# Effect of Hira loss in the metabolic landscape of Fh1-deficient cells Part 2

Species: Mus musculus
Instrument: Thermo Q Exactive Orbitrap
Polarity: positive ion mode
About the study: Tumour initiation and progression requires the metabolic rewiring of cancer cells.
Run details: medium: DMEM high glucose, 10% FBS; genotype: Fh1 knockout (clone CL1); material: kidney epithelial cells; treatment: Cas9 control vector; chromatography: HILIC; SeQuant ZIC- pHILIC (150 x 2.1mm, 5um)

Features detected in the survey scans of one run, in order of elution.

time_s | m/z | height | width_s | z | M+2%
75 | 753.525 | 5.2e5 | 9 | - | -
75 | 422.327 | 5.1e5 | 16 | - | -
75 | 87.511 | 4.7e5 | 11 | - | -
75 | 502.316 | 4.7e5 | 9 | - | -
75 | 690.507 | 4.6e5 | 14 | - | -
75 | 700.488 | 4.5e5 | 8 | - | -
75 | 868.641 | 4.3e5 | 11 | - | -
75 | 84.507 | 4.1e5 | 8 | - | -
75 | 84.061 | 3.7e5 | 10 | - | -
75 | 86.952 | 3.4e5 | 8 | - | -
75 | 78.280 | 3.3e5 | 8 | - | -
75 | 81.504 | 3.3e5 | 14 | - | -
75 | 776.580 | 3.1e5 | 8 | - | -
75 | 807.516 | 3.0e5 | 9 | - | -
75 | 81.282 | 2.9e5 | 10 | - | -
75 | 755.497 | 2.7e5 | 9 | - | -
75 | 89.618 | 2.1e5 | 9 | - | -
75 | 89.617 | 1.5e5 | 9 | - | -
77 | 650.396 | 9.9e5 | 14 | - | -
77 | 590.426 | 8.6e5 | 10 | - | -
77 | 697.453 | 7.5e5 | 11 | - | -
77 | 688.527 | 5.1e5 | 13 | 1 | -
77 | 824.614 | 3.9e5 | 14 | 1 | -
77 | 71.084 | 3.8e5 | 14 | - | -
77 | 678.475 | 3.7e5 | 11 | - | -
77 | 438.379 | 3.6e5 | 18 | - | -
77 | 738.448 | 3.5e5 | 16 | 2 | -
77 | 71.085 | 3.4e5 | 13 | - | -
77 | 861.619 | 3.3e5 | 8 | - | -
77 | 526.431 | 3.2e5 | 10 | - | -
77 | 532.385 | 2.7e5 | 9 | - | -
77 | 84.619 | 2.5e5 | 15 | - | -
77 | 691.461 | 2.4e5 | 10 | - | -
77 | 821.587 | 2.3e5 | 10 | - | -
77 | 790.539 | 2.0e5 | 9 | - | -
78 | 458.348 | 1.2e6 | 13 | 1 | -
78 | 502.374 | 8.6e5 | 14 | 1 | -
78 | 748.576 | 7.9e5 | 10 | - | -
78 | 672.409 | 7.2e5 | 18 | 2 | -
78 | 584.858 | 6.7e5 | 15 | - | -
78 | 694.924 | 6.2e5 | 13 | - | -
78 | 437.403 | 5.4e5 | 13 | - | -
78 | 756.588 | 5.1e5 | 14 | - | -
78 | 723.514 | 4.8e5 | 14 | - | -
78 | 650.439 | 4.1e5 | 10 | - | -
78 | 726.506 | 3.9e5 | 15 | - | -
78 | 432.368 | 3.8e5 | 14 | - | -
79 | 417.357 | 1.3e6 | 15 | 1 | -
79 | 414.321 | 1.3e6 | 14 | - | -
79 | 606.370 | 1.1e6 | 13 | 2 | -
79 | 628.383 | 9.5e5 | 15 | 2 | -
79 | 184.073 | 8.9e5 | 15 | - | -
79 | 689.559 | 8.4e5 | 14 | - | -
79 | 419.373 | 8.2e5 | 14 | - | -
79 | 676.493 | 5.5e5 | 15 | - | -
79 | 496.304 | 4.9e5 | 11 | - | -
79 | 341.154 | 4.7e5 | 13 | - | -
79 | 732.587 | 4.4e5 | 6 | - | -
79 | 464.374 | 3.8e5 | 13 | - | -
79 | 422.384 | 3.5e5 | 14 | - | -
79 | 297.242 | 2.6e5 | 13 | - | -
80 | 328.212 | 1.1e6 | 9 | - | -
80 | 379.248 | 9.6e5 | 14 | - | -
80 | 406.353 | 8.4e5 | 14 | - | -
80 | 363.310 | 8.0e5 | 16 | - | -
80 | 562.344 | 7.6e5 | 14 | 2 | -
80 | 277.180 | 7.4e5 | 14 | - | -
80 | 650.898 | 7.1e5 | 10 | - | -
80 | 394.352 | 6.8e5 | 14 | - | -
80 | 205.086 | 5.9e5 | 15 | - | -
80 | 343.169 | 5.8e5 | 18 | - | -
80 | 736.432 | 5.3e5 | 14 | - | -
80 | 550.387 | 5.2e5 | 13 | - | -
80 | 376.191 | 3.6e5 | 18 | - | -
80 | 370.295 | 3.6e5 | 14 | - | -
80 | 370.332 | 3.5e5 | 11 | - | -
80 | 503.296 | 3.3e5 | 14 | - | -
80 | 781.592 | 3.2e5 | 15 | - | -
80 | 221.096 | 3.0e5 | 22 | - | -
80 | 446.179 | 2.7e5 | 9 | - | -
80 | 377.326 | 2.6e5 | 8 | - | -
82 | 380.337 | 1.2e6 | 14 | 1 | -
82 | 311.186 | 1.1e6 | 8 | - | -
82 | 107.049 | 8.8e5 | 16 | - | -
82 | 98.984 | 8.4e5 | 59 | - | -
82 | 260.167 | 8.0e5 | 8 | - | -
82 | 540.330 | 7.6e5 | 15 | 2 | -
82 | 413.254 | 7.4e5 | 10 | - | -
82 | 430.280 | 7.2e5 | 13 | - | -
82 | 330.246 | 6.7e5 | 15 | - | -
82 | 413.324 | 4.8e5 | 24 | - | -
82 | 818.522 | 3.7e5 | 11 | - | -
82 | 428.301 | 3.7e5 | 15 | - | -
82 | 482.405 | 3.5e5 | 15 | - | -
82 | 693.409 | 3.5e5 | 10 | - | -
82 | 570.355 | 3.4e5 | 14 | - | -
82 | 440.281 | 3.4e5 | 15 | - | -
82 | 392.186 | 3.2e5 | 9 | - | -
82 | 412.269 | 2.7e5 | 10 | - | -
82 | 339.180 | 2.5e5 | 11 | - | -
83 | 329.153 | 1.3e6 | 15 | - | -
83 | 273.185 | 1.2e6 | 15 | - | -
83 | 429.248 | 1.0e6 | 11 | - | -
83 | 584.356 | 8.9e5 | 19 | - | -
83 | 232.137 | 8.3e5 | 8 | - | -
83 | 446.275 | 7.3e5 | 10 | - | -
83 | 518.318 | 6.9e5 | 15 | 2 | -
83 | 277.128 | 6.0e5 | 9 | - | -
83 | 243.183 | 5.0e5 | 16 | - | -
83 | 264.144 | 4.6e5 | 9 | - | -
83 | 546.356 | 4.5e5 | 13 | - | -
83 | 227.201 | 3.7e5 | 14 | - | -
83 | 421.259 | 3.6e5 | 11 | - | -
83 | 399.247 | 3.2e5 | 13 | - | -
83 | 411.238 | 3.0e5 | 10 | - | -
83 | 652.411 | 2.7e5 | 10 | - | -
83 | 335.222 | 2.4e5 | 5 | - | -
84 | 255.159 | 1.2e6 | 9 | - | -
84 | 250.165 | 5.8e5 | 9 | - | -
84 | 249.206 | 5.0e5 | 8 | - | -
84 | 118.065 | 4.7e5 | 15 | - | -
84 | 482.324 | 4.7e5 | 13 | - | -
84 | 163.111 | 4.6e5 | 13 | - | -
84 | 370.259 | 4.1e5 | 6 | - | -
84 | 123.117 | 3.9e5 | 15 | - | -
84 | 195.138 | 3.7e5 | 10 | - | -
84 | 308.207 | 3.1e5 | 5 | - | -
84 | 294.154 | 2.6e5 | 6 | - | -
84 | 213.148 | 2.4e5 | 10 | - | -
84 | 380.252 | 2.3e5 | 14 | - | -
84 | 267.195 | 2.1e5 | 13 | - | -
84 | 548.371 | 2.1e5 | 5 | - | -
85 | 252.181 | 1.2e6 | 9 | - | -
85 | 235.190 | 1.2e6 | 9 | - | -
85 | 272.186 | 1.2e6 | 6 | - | -
85 | 502.293 | 1.1e6 | 13 | - | -
85 | 359.149 | 9.2e5 | 10 | - | -
85 | 438.298 | 9.1e5 | 11 | 1 | -
85 | 692.406 | 8.7e5 | 13 | - | -
85 | 288.253 | 7.5e5 | 14 | - | -
85 | 105.034 | 7.2e5 | 10 | - | -
85 | 526.293 | 7.2e5 | 13 | - | -
85 | 293.196 | 7.1e5 | 11 | - | -
85 | 345.185 | 6.9e5 | 16 | 1 | -
85 | 564.359 | 6.6e5 | 14 | - | -
85 | 309.227 | 6.2e5 | 8 | - | -
85 | 480.309 | 6.1e5 | 13 | - | -
85 | 508.376 | 5.9e5 | 15 | - | -
85 | 225.148 | 4.7e5 | 11 | - | -
85 | 780.459 | 4.6e5 | 11 | - | -
85 | 464.313 | 4.6e5 | 10 | - | -
85 | 310.222 | 4.5e5 | 11 | - | -
85 | 608.385 | 4.3e5 | 13 | - | -
85 | 568.340 | 3.9e5 | 15 | - | -
85 | 452.278 | 3.8e5 | 13 | - | -
85 | 155.047 | 3.4e5 | 5 | - | -
85 | 113.060 | 3.3e5 | 9 | - | -
85 | 510.356 | 3.0e5 | 6 | - | -
85 | 256.154 | 3.0e5 | 8 | - | -
85 | 325.159 | 2.8e5 | 19 | - | -
85 | 117.070 | 2.7e5 | 10 | - | -
85 | 508.340 | 2.7e5 | 8 | - | -
85 | 231.159 | 2.7e5 | 9 | - | -
85 | 241.180 | 2.6e5 | 10 | - | -
85 | 211.169 | 2.5e5 | 5 | - | -
85 | 220.177 | 2.3e5 | 9 | - | -
85 | 107.070 | 2.2e5 | 25 | - | -
85 | 266.160 | 2.2e5 | 5 | - | -
85 | 238.165 | 2.1e5 | 5 | - | -
85 | 260.149 | 2.1e5 | 9 | - | -
87 | 648.380 | 1.1e6 | 11 | 1 | -
87 | 419.240 | 8.7e5 | 22 | - | -
87 | 520.333 | 8.4e5 | 15 | 1 | -
87 | 480.345 | 7.7e5 | 13 | - | -
87 | 544.339 | 7.1e5 | 14 | - | -
87 | 466.329 | 6.9e5 | 13 | 1 | -
87 | 500.322 | 6.3e5 | 19 | - | -
87 | 167.107 | 5.6e5 | 14 | - | -
87 | 249.170 | 5.2e5 | 8 | - | -
87 | 131.107 | 5.1e5 | 11 | - | -
87 | 249.185 | 4.5e5 | 14 | - | -
87 | 115.075 | 4.5e5 | 11 | - | -
87 | 221.138 | 4.1e5 | 11 | - | -
87 | 500.277 | 3.3e5 | 8 | - | -
87 | 158.154 | 3.2e5 | 25 | - | -
87 | 474.291 | 3.1e5 | 13 | - | -
87 | 556.397 | 3.1e5 | 8 | - | -
87 | 181.122 | 2.6e5 | 10 | - | -
87 | 193.101 | 2.6e5 | 11 | - | -
87 | 400.342 | 2.6e5 | 10 | - | -
87 | 506.361 | 2.5e5 | 9 | - | -
87 | 266.196 | 2.0e5 | 5 | - | -
87 | 125.096 | 1.9e5 | 9 | - | -
87 | 151.112 | 1.8e5 | 15 | - | -
87 | 411.358 | 1.7e5 | 6 | - | -
88 | 476.307 | 1.1e6 | 11 | - | -
88 | 149.060 | 6.9e5 | 16 | - | -
88 | 171.102 | 4.0e5 | 10 | - | -
88 | 330.156 | 3.2e5 | 19 | - | -
88 | 185.117 | 3.2e5 | 11 | - | -
